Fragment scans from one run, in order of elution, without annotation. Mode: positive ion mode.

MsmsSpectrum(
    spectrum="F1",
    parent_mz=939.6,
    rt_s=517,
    mzs=[157.9,159.0,159.5,161.1,181.1,191.0,205.1,219.2,226.9,271.0,397.2,445.3,515.9,939.6],
    intensities=[104,367,104,111,111,118,104,113,450,104,111,115,115,1000]
)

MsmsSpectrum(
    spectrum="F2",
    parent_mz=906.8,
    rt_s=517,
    mzs=[100.8,159.0,207.0,226.6,227.0,362.9,430.9,471.3,481.9,565.9,665.0,736.0,738.8,904.1],
    intensities=[172,277,211,197,1000,270,344,175,186,189,189,189,197,232]
)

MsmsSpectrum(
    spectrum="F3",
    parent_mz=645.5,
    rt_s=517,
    mzs=[104.5,139.1,221.1,278.4,371.1,371.2,374.9,393.2,413.5,641.9,643.6,643.8,643.9,645.5],
    intensities=[102,94,104,94,102,96,110,106,98,110,106,120,96,1000]
)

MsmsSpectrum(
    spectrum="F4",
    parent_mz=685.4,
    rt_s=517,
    mzs=[129.4,289.2,311.3,356.3,363.3,545.5,574.4,643.3,659.8,683.2,683.4,685.4,685.5,685.6],
    intensities=[272,218,239,213,230,209,218,213,209,209,289,1000,222,469]
)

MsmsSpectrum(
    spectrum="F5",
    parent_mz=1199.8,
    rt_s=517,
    mzs=[137.0,159.0,189.3,226.9,227.0,287.2,291.2,301.2,335.0,388.8,779.3,883.8,935.8,1199.8],
    intensities=[195,191,236,435,161,180,161,217,195,165,180,176,176,1000]
)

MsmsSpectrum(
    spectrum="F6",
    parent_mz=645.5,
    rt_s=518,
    mzs=[226.9,355.9,371.2,378.3,434.8,513.4,533.5,550.9,622.3,642.6,643.5,643.9,645.5,645.6],
    intensities=[195,118,177,128,146,131,151,136,133,169,131,133,1000,192]
)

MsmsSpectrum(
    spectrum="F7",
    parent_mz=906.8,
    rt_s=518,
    mzs=[94.3,96.0,159.0,193.1,210.2,227.0,228.0,300.0,362.9,362.9,520.9,759.4,903.1,906.7],
    intensities=[107,135,463,121,114,1000,161,109,114,420,112,109,119,119]
)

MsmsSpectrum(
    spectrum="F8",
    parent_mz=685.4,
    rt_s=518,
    mzs=[97.1,133.8,159.0,251.1,279.0,298.9,301.7,305.2,528.4,599.6,683.5,685.4,685.5,685.6],
    intensities=[202,206,242,218,202,294,206,234,218,214,206,1000,250,250]
)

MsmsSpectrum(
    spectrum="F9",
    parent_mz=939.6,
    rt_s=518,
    mzs=[71.0,137.1,147.1,159.0,227.0,397.2,430.9,474.9,491.2,561.3,647.9,805.1,939.6,939.8],
    intensities=[338,286,338,325,286,318,662,390,299,305,344,331,1000,409]
)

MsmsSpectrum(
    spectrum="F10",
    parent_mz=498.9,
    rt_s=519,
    mzs=[78.2,91.0,136.1,159.0,160.0,184.9,226.9,237.1,252.9,345.8,410.3,441.4,467.8,495.8],
    intensities=[205,428,293,1000,219,209,381,251,237,228,172,214,200,205]
)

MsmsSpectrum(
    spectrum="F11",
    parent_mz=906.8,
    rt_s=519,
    mzs=[83.1,127.7,159.0,226.9,227.0,239.2,275.1,283.3,294.9,362.9,430.9,432.9,498.9,809.5],
    intensities=[161,231,376,199,1000,171,177,161,199,560,471,161,196,165]
)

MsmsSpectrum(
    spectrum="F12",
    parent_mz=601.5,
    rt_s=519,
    mzs=[117.1,193.7,227.0,420.9,461.3,467.3,559.3,573.7,598.4,598.9,599.4,599.5,601.5,601.5],
    intensities=[105,125,112,121,103,105,105,103,163,110,156,182,1000,167]
)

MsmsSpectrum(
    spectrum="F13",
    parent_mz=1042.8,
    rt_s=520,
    mzs=[159.0,208.1,227.0,227.0,285.1,294.9,362.9,377.3,430.9,498.9,499.4,569.9,631.5,838.9],
    intensities=[292,227,1000,236,249,336,996,214,664,389,227,218,271,245]
)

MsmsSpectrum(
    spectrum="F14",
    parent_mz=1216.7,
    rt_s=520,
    mzs=[79.5,159.0,227.0,385.2,501.0,561.8,604.9,728.8,741.8,806.1,808.7,906.9,921.1,1216.7],
    intensities=[548,669,496,443,409,409,609,504,470,600,504,417,478,1000]
)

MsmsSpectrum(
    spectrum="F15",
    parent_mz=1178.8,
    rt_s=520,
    mzs=[159.0,226.9,315.2,333.9,430.9,467.3,498.9,566.9,583.9,608.9,722.7,776.3,808.2,830.9],
    intensities=[417,1000,294,294,638,331,362,319,301,350,276,282,282,380]
)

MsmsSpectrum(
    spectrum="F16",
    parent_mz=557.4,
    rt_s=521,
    mzs=[88.5,159.0,162.9,170.1,221.9,227.0,232.9,251.1,388.2,420.2,529.6,554.9,555.5,557.4],
    intensities=[156,147,284,171,171,156,144,138,159,141,162,231,156,1000]
)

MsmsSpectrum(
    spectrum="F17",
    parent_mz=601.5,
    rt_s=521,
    mzs=[163.0,184.9,226.9,307.2,381.2,420.9,423.9,555.4,583.9,584.6,599.4,599.5,601.5,601.5],
    intensities=[152,188,249,147,141,264,164,161,150,138,281,173,1000,317]
)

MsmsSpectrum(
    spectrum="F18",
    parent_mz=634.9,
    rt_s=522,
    mzs=[91.0,159.0,166.9,227.0,261.1,295.0,307.1,363.2,571.5,589.5,598.4,606.7,626.5,632.4],
    intensities=[123,550,102,1000,125,113,102,117,102,115,184,102,134,115]
)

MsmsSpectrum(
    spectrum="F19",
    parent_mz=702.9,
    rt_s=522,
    mzs=[67.2,77.1,126.0,159.0,227.0,229.0,235.1,282.2,294.9,351.1,357.2,560.3,602.1,657.8],
    intensities=[111,107,122,321,1000,113,126,105,143,109,115,109,124,122]
)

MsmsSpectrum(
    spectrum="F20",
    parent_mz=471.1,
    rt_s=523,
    mzs=[116.1,128.1,133.0,148.0,172.1,173.1,174.1,218.1,233.1,428.2,468.4,469.4,471.1,471.4],
    intensities=[328,248,164,137,630,155,140,170,143,170,143,1000,173,143]
)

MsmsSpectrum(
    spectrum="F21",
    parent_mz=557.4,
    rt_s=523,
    mzs=[83.1,357.1,371.2,416.3,511.4,513.5,537.0,554.9,555.4,555.4,555.9,557.4,557.5,557.7],
    intensities=[147,125,133,131,136,120,136,139,131,192,141,1000,296,141]
)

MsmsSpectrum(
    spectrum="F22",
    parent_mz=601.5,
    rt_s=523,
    mzs=[121.1,150.0,177.1,200.1,225.2,374.3,419.2,475.3,541.5,542.5,543.5,555.4,599.5,601.5],
    intensities=[311,385,331,344,318,365,399,385,318,351,344,324,791,1000]
)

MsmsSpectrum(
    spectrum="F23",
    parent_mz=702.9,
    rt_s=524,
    mzs=[45.1,64.0,78.3,120.0,159.0,223.1,226.8,227.0,288.9,362.9,424.9,697.8,702.6,702.8],
    intensities=[107,96,111,98,447,94,94,1000,103,179,94,92,92,94]
)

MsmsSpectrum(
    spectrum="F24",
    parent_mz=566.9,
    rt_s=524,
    mzs=[55.2,69.5,144.5,159.0,226.9,227.0,227.0,436.9,445.2,533.4,534.9,564.4,565.3,567.0],
    intensities=[232,205,196,1000,210,888,196,241,188,192,228,196,322,241]
)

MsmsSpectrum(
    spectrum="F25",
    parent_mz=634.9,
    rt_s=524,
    mzs=[45.8,91.0,159.0,177.1,227.0,308.2,348.3,439.2,473.4,492.5,567.3,597.9,598.9,620.9],
    intensities=[158,144,618,152,1000,119,127,166,139,158,155,147,122,172]
)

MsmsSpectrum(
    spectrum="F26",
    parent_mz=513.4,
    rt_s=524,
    mzs=[123.1,165.0,189.9,199.2,235.1,242.9,251.1,272.7,348.5,370.3,453.1,468.4,482.3,513.4],
    intensities=[163,144,154,177,157,160,180,167,147,190,157,163,160,1000]
)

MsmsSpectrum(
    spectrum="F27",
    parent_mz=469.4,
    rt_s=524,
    mzs=[54.9,116.1,172.1,172.1,173.1,209.5,244.9,244.9,280.1,336.2,411.3,421.4,433.8,469.4],
    intensities=[117,184,415,100,108,106,144,108,127,103,98,117,138,1000]
)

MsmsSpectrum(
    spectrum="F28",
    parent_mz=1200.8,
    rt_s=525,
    mzs=[84.5,159.0,177.1,219.2,226.9,228.0,307.1,316.2,361.9,381.9,386.2,387.2,921.6,1200.8],
    intensities=[145,151,130,242,250,128,120,133,115,128,148,117,158,1000]
)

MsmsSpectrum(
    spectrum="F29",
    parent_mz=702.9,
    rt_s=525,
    mzs=[68.6,93.4,159.0,227.0,294.9,297.1,345.5,352.8,362.9,403.2,448.4,524.9,588.4,700.6],
    intensities=[118,94,280,1000,114,88,85,92,131,96,87,94,99,94]
)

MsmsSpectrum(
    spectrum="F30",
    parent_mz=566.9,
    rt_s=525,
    mzs=[49.9,91.0,151.1,159.0,189.1,205.1,226.9,227.0,290.3,332.2,452.9,565.4,566.6,566.6],
    intensities=[191,196,211,622,335,234,211,1000,225,201,225,344,206,225]
)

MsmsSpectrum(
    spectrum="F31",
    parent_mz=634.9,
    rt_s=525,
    mzs=[76.2,82.5,118.3,133.1,158.0,159.0,217.4,221.1,224.2,227.0,283.3,407.2,632.4,635.1],
    intensities=[159,174,150,202,162,358,190,156,144,1000,144,153,159,183]
)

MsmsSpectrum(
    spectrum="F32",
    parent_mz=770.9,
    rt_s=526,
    mzs=[135.0,159.0,161.0,227.0,294.9,362.9,430.9,564.3,641.4,684.9,719.0,737.5,738.0,767.7],
    intensities=[198,639,240,1000,236,654,251,198,251,202,221,224,198,232]
)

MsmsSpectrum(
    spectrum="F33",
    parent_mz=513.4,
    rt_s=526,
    mzs=[142.9,162.9,164.9,241.0,262.9,275.1,358.3,443.3,445.7,457.3,485.3,510.3,513.4,513.5],
    intensities=[210,169,189,218,189,177,156,161,165,161,222,185,1000,173]
)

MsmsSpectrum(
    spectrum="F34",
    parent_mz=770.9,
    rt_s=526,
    mzs=[63.6,78.9,159.0,182.1,227.0,228.0,294.9,305.1,362.9,430.9,487.4,737.5,752.3,767.6],
    intensities=[137,140,316,143,1000,278,208,143,503,199,161,172,143,152]
)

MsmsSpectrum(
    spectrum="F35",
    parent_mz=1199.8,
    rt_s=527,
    mzs=[53.6,111.0,219.2,220.2,227.0,252.9,362.9,448.0,563.2,677.8,803.7,922.6,1186.4,1199.8],
    intensities=[72,72,66,84,122,83,129,78,89,83,68,93,81,1000]
)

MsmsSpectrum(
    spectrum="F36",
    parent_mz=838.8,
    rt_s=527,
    mzs=[128.4,159.0,177.0,219.1,227.0,228.0,239.1,294.9,362.9,363.0,430.9,431.9,455.3,498.9],
    intensities=[112,428,112,122,1000,157,120,192,196,112,291,116,130,107]
)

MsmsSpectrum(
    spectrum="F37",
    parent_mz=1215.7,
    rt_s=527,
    mzs=[198.9,227.0,364.0,369.2,391.0,498.9,527.2,565.5,578.3,584.5,601.2,699.8,837.4,1215.7],
    intensities=[287,242,270,236,259,326,242,292,230,259,247,292,259,1000]
)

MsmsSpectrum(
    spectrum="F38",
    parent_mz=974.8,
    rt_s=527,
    mzs=[67.2,159.0,226.9,294.9,297.0,362.9,406.7,430.9,498.9,568.9,575.8,604.7,665.9,701.6],
    intensities=[118,258,1000,158,116,202,118,193,241,123,116,118,125,121]
)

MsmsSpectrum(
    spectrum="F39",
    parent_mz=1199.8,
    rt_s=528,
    mzs=[159.0,219.2,220.2,226.9,299.2,425.3,498.9,632.7,661.5,704.9,899.6,921.6,1198.2,1199.8],
    intensities=[120,221,117,182,120,134,141,117,125,139,134,137,122,1000]
)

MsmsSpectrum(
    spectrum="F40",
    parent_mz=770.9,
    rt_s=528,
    mzs=[119.6,159.0,227.0,235.1,277.1,362.9,394.4,646.5,668.5,701.5,702.4,710.7,767.7,770.7],
    intensities=[163,628,1000,172,160,579,169,185,169,178,200,169,160,178]
)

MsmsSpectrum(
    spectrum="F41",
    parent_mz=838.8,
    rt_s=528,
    mzs=[78.6,135.0,159.0,164.1,213.3,227.0,294.9,362.9,365.2,366.9,393.9,430.9,629.5,736.1],
    intensities=[115,96,423,96,96,1000,196,184,103,97,99,168,103,101]
)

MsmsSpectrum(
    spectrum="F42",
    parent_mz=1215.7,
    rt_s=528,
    mzs=[102.0,226.9,273.0,294.9,325.0,329.3,499.1,513.4,597.5,702.9,716.7,739.4,1215.7,1215.8],
    intensities=[281,425,317,317,258,323,263,258,263,311,311,305,1000,491]
)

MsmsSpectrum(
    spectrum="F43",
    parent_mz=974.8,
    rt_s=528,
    mzs=[57.8,158.6,159.0,227.0,228.0,248.0,294.9,312.2,362.9,430.9,436.6,451.9,566.9,582.9],
    intensities=[195,233,326,1000,326,199,437,208,411,403,220,322,220,246]
)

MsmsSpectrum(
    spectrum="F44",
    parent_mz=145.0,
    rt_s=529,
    mzs=[77.1,104.0,106.0,122.0,130.1,132.0],
    intensities=[356,381,525,1000,102,288]
)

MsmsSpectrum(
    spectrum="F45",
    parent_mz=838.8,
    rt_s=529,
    mzs=[68.9,106.4,140.5,159.0,164.1,227.0,236.5,250.2,294.9,306.2,362.9,430.9,431.9,566.9],
    intensities=[86,97,92,255,99,1000,101,101,124,99,122,142,94,137]
)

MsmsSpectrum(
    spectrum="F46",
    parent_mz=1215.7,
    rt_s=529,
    mzs=[150.2,179.6,227.0,227.0,243.0,265.0,311.0,369.0,430.9,608.1,709.3,757.7,887.8,1215.7],
    intensities=[261,256,590,246,256,308,277,297,359,251,261,267,282,1000]
)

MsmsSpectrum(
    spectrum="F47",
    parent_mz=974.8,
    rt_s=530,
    mzs=[70.9,115.1,121.3,125.9,159.0,214.9,227.0,281.1,294.9,298.9,301.2,362.9,430.9,431.9],
    intensities=[83,89,71,71,95,82,1000,76,80,73,77,80,182,135]
)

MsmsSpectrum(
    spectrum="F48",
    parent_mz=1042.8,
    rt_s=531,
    mzs=[137.0,159.0,160.0,183.9,199.0,227.0,228.0,350.1,353.0,362.9,430.9,457.3,498.9,596.8],
    intensities=[113,251,135,129,116,1000,173,102,113,203,310,114,148,103]
)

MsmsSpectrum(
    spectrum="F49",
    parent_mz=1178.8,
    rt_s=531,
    mzs=[129.7,141.9,227.0,321.9,362.9,430.9,435.1,498.9,566.9,661.5,699.9,761.8,770.9,917.5],
    intensities=[329,298,1000,311,739,416,286,665,416,329,292,304,267,267]
)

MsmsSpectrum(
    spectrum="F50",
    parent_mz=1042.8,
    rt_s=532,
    mzs=[85.0,90.8,104.4,159.0,227.0,257.1,362.9,385.3,430.9,467.2,498.9,503.4,566.9,702.9],
    intensities=[156,174,153,213,1000,186,464,153,245,183,213,171,168,225]
)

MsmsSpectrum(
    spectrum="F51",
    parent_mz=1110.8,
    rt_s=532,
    mzs=[188.0,227.0,272.0,277.1,339.2,362.9,389.3,430.9,433.5,473.4,507.1,507.1,728.4,919.6],
    intensities=[231,1000,235,276,213,394,240,258,235,249,231,217,213,249]
)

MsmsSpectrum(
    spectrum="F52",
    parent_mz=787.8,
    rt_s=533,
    mzs=[202.2,227.0,243.9,302.9,316.2,366.8,379.9,396.6,722.6,741.7,744.8,785.7,787.5,788.2],
    intensities=[268,1000,625,274,291,318,274,307,291,324,307,324,274,279]
)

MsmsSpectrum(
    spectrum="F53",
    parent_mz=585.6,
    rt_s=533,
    mzs=[89.4,108.0,147.1,159.0,176.1,184.9,227.0,314.0,373.2,582.9,583.4,583.5,585.4,585.4],
    intensities=[553,479,532,575,468,521,627,542,489,585,1000,627,883,532]
)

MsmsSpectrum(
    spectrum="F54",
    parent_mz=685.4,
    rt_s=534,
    mzs=[135.0,227.0,230.9,257.1,293.2,392.9,538.8,551.5,682.6,682.8,683.4,683.5,685.4,685.6],
    intensities=[102,92,87,115,96,85,92,98,104,89,169,185,1000,90]
)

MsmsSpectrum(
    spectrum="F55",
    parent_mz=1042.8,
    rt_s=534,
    mzs=[159.0,191.1,225.1,227.0,329.3,362.9,430.9,438.9,498.9,566.9,599.8,600.9,701.1,904.7],
    intensities=[260,180,156,1000,198,156,254,153,183,153,153,165,145,156]
)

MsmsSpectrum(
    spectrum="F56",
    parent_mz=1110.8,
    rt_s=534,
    mzs=[113.9,136.6,159.0,214.8,227.0,227.0,265.1,271.0,295.0,362.9,389.3,430.9,532.8,1021.3],
    intensities=[209,202,306,202,1000,364,267,264,190,802,209,783,202,198]
)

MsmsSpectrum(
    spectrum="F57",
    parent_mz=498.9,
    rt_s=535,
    mzs=[81.8,90.9,91.0,159.0,183.1,226.9,252.9,288.2,322.9,399.2,455.6,496.4,496.8,497.3],
    intensities=[254,295,237,1000,260,665,283,324,266,335,289,283,474,283]
)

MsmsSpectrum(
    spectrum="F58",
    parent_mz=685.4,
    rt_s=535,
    mzs=[209.1,209.1,247.4,270.9,292.3,506.7,620.4,647.1,652.7,670.7,682.1,683.4,685.4,685.6],
    intensities=[116,99,105,101,112,103,110,114,152,134,124,136,1000,134]
)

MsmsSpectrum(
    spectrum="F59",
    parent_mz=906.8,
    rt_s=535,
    mzs=[139.1,159.0,227.0,227.0,233.7,294.9,362.9,397.2,430.9,498.9,528.5,565.4,587.1,663.6],
    intensities=[121,302,1000,142,134,137,376,126,214,217,129,124,129,131]
)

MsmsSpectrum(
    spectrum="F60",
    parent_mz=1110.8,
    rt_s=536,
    mzs=[85.2,227.0,294.9,328.1,362.9,366.9,430.9,479.2,498.9,566.9,567.4,635.9,685.4,772.1],
    intensities=[190,1000,337,194,652,220,524,187,234,249,190,190,172,227]
)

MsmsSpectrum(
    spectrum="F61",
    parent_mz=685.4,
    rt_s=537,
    mzs=[123.0,138.5,227.1,235.2,579.8,620.5,660.7,665.2,683.1,683.4,683.5,683.9,685.4,685.6],
    intensities=[126,109,105,103,109,118,112,137,128,130,116,109,1000,135]
)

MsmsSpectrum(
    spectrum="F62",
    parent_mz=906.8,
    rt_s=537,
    mzs=[50.7,91.0,156.2,159.0,186.1,227.0,361.2,361.8,362.9,363.9,430.9,498.9,656.6,904.6],
    intensities=[113,185,130,367,141,1000,137,127,451,113,465,163,113,228]
)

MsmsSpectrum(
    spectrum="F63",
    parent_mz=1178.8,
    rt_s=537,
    mzs=[159.0,187.6,225.3,227.0,228.0,331.1,362.9,415.7,430.0,430.9,566.9,756.9,984.2,1066.2],
    intensities=[483,318,278,1000,273,273,511,273,278,511,438,273,278,284]
)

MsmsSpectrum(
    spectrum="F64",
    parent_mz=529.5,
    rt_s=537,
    mzs=[153.0,227.0,273.1,278.1,334.6,342.3,357.2,443.3,496.3,527.3,529.4,529.4,529.5,529.5],
    intensities=[405,362,282,288,282,288,319,301,386,288,344,613,1000,313]
)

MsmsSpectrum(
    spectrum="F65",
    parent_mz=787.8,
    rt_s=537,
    mzs=[123.1,159.0,165.1,180.2,185.4,227.0,282.1,420.8,519.4,621.3,625.9,761.1,770.7,785.5],
    intensities=[333,515,285,309,339,1000,309,291,303,388,327,333,382,497]
)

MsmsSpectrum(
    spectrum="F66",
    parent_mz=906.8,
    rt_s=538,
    mzs=[73.0,90.1,159.0,184.1,227.0,263.1,283.3,288.2,294.9,303.3,311.3,362.9,430.9,635.9],
    intensities=[112,133,357,119,1000,112,149,137,311,110,117,517,153,119]
)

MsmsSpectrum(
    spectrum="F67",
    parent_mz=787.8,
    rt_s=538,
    mzs=[122.1,135.0,141.8,159.0,227.0,242.9,347.3,465.2,488.2,685.4,757.5,769.5,785.7,787.5],
    intensities=[254,264,259,279,1000,333,318,473,264,264,289,318,293,333]
)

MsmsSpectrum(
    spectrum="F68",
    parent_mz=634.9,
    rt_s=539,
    mzs=[117.9,157.0,158.0,159.0,162.9,226.9,298.9,362.9,403.3,407.3,590.4,632.5,634.9,635.1],
    intensities=[166,172,172,730,179,1000,156,221,159,159,162,159,308,195]
)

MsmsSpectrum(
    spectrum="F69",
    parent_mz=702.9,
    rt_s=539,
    mzs=[73.7,98.4,108.3,159.0,159.0,160.0,184.9,208.9,227.0,228.0,527.4,612.4,672.2,702.8],
    intensities=[127,103,103,643,113,127,109,129,1000,147,111,115,105,113]
)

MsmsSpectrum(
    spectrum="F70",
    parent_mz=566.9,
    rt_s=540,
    mzs=[82.1,152.1,159.0,160.0,176.3,204.1,227.0,228.0,230.9,323.9,362.9,546.4,562.8,566.9],
    intensities=[117,117,1000,117,117,117,907,123,131,123,128,125,131,117]
)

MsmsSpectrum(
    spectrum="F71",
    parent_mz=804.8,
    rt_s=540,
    mzs=[155.1,159.0,201.1,227.0,264.9,294.9,323.2,388.9,473.4,542.1,683.2,722.5,737.5,741.7],
    intensities=[186,368,190,1000,198,190,174,190,182,186,186,225,202,182]
)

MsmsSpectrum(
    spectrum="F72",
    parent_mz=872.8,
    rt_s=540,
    mzs=[135.0,159.0,197.1,205.1,226.9,259.1,315.9,362.9,469.4,498.9,502.9,605.3,702.9,873.1],
    intensities=[260,415,255,305,1000,235,255,240,265,245,250,240,300,305]
)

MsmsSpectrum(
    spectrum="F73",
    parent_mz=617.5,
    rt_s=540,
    mzs=[48.0,162.9,213.0,298.9,314.7,335.8,343.1,465.2,582.4,583.4,591.7,598.7,617.1,617.5],
    intensities=[276,276,306,276,400,323,294,276,312,329,406,371,559,1000]
)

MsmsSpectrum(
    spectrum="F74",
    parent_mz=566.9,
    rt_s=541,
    mzs=[89.3,91.0,144.9,159.0,160.0,162.9,223.2,227.0,253.3,309.2,430.8,503.4,545.4,548.7],
    intensities=[141,146,132,1000,146,182,162,733,132,135,138,151,132,154]
)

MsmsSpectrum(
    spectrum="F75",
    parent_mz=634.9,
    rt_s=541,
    mzs=[127.7,159.0,160.0,226.9,243.2,276.9,283.3,560.9,567.1,582.6,610.1,619.4,634.5,634.9],
    intensities=[129,598,107,1000,111,114,142,122,114,122,129,118,111,140]
)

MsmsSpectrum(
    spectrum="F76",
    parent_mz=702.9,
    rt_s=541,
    mzs=[91.0,121.0,159.0,161.0,187.6,227.0,284.9,362.9,366.9,430.9,680.1,699.6,702.5,702.6],
    intensities=[134,116,1000,216,114,936,116,189,136,143,116,174,154,129]
)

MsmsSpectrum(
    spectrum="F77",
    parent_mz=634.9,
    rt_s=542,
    mzs=[46.6,57.7,70.8,91.0,104.4,124.6,158.8,159.0,226.9,227.0,247.6,283.3,294.9,499.3],
    intensities=[176,127,145,161,142,132,150,539,137,1000,179,137,142,140]
)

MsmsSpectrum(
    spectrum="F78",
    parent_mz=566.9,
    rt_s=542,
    mzs=[60.6,63.5,91.0,153.0,159.0,184.9,195.1,227.0,229.0,293.2,371.2,532.3,534.4,563.4],
    intensities=[201,141,182,134,877,186,186,1000,171,138,145,156,138,279]
)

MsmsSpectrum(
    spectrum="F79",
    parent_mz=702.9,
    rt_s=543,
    mzs=[131.8,154.2,159.0,227.0,289.2,362.9,372.1,406.9,559.9,619.4,699.4,700.4,700.6,701.1],
    intensities=[81,81,407,1000,76,78,78,88,81,85,82,82,109,86]
)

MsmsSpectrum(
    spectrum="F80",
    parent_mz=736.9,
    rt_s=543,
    mzs=[111.1,159.0,223.1,227.0,329.2,362.9,397.2,405.4,477.3,493.3,595.4,663.0,715.6,736.5],
    intensities=[324,1000,351,392,567,507,412,358,365,331,351,331,358,338]
)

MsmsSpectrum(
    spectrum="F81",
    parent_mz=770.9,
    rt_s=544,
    mzs=[77.2,91.0,159.0,175.6,186.1,226.9,228.0,294.9,330.3,362.9,367.2,403.3,430.9,746.2],
    intensities=[84,141,520,83,91,1000,106,114,95,130,86,81,173,92]
)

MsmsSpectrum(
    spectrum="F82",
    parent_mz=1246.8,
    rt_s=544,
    mzs=[189.0,227.0,329.2,362.9,364.0,430.9,431.0,457.3,498.9,566.9,566.9,702.9,793.2,796.8],
    intensities=[200,1000,318,525,200,298,184,231,188,271,325,227,196,224]
)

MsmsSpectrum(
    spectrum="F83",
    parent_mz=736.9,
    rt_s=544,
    mzs=[125.1,144.1,159.0,192.5,227.0,271.0,281.1,329.2,362.9,393.2,459.3,465.2,715.4,736.9],
    intensities=[246,246,663,182,1000,174,193,621,208,186,189,303,201,231]
)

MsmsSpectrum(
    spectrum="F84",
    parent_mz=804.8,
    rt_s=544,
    mzs=[159.0,181.1,208.2,227.0,252.9,263.1,329.2,465.2,466.2,467.2,498.9,737.5,771.5,803.2],
    intensities=[754,224,254,1000,216,267,405,293,224,263,263,276,207,280]
)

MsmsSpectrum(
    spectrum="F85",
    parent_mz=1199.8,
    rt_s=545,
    mzs=[159.0,159.0,227.0,232.3,242.9,301.2,362.9,416.2,431.0,456.8,512.5,660.9,1199.8,1199.8],
    intensities=[241,230,1000,230,235,283,225,267,235,251,235,235,358,278]
)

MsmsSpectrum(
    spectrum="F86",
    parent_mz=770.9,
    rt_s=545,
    mzs=[80.8,108.1,144.0,159.0,227.0,228.0,329.2,430.9,606.9,681.7,745.2,757.1,767.4,769.2],
    intensities=[81,82,79,369,1000,119,223,91,81,84,82,113,90,84]
)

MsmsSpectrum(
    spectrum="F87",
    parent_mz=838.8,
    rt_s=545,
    mzs=[70.3,159.0,227.0,294.9,329.2,362.9,363.0,366.0,430.9,465.2,466.2,572.4,714.2,837.0],
    intensities=[116,344,1000,297,258,315,108,108,114,118,112,132,126,106]
)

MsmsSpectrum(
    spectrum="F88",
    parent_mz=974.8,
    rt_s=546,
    mzs=[94.9,117.6,142.7,159.0,227.0,227.0,318.2,329.2,362.9,397.2,430.9,465.2,498.9,635.5],
    intensities=[130,124,122,168,1000,130,117,254,418,139,420,383,263,128]
)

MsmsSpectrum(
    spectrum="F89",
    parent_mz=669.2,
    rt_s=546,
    mzs=[50.9,151.9,159.0,227.0,283.3,311.3,329.2,465.2,538.7,647.1,651.7,655.9,666.7,667.4],
    intensities=[178,185,254,221,244,208,1000,178,185,195,201,185,178,208]
)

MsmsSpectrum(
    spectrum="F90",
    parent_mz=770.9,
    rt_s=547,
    mzs=[83.6,159.0,202.1,227.0,228.0,329.2,353.0,362.9,587.5,744.8,745.5,770.6,770.7,771.1],
    intensities=[86,409,91,1000,93,222,90,118,93,103,86,90,107,95]
)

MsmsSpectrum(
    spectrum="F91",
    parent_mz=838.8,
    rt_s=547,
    mzs=[50.9,97.5,159.0,227.0,227.9,294.9,329.2,362.9,371.2,430.9,465.2,466.2,469.2,724.6],
    intensities=[87,94,203,1000,117,242,304,401,90,173,105,168,86,86]
)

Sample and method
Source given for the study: Actinomyces
Instrument: maXis
Project: ICBG Stuffs Upload
Keywords: proteomics
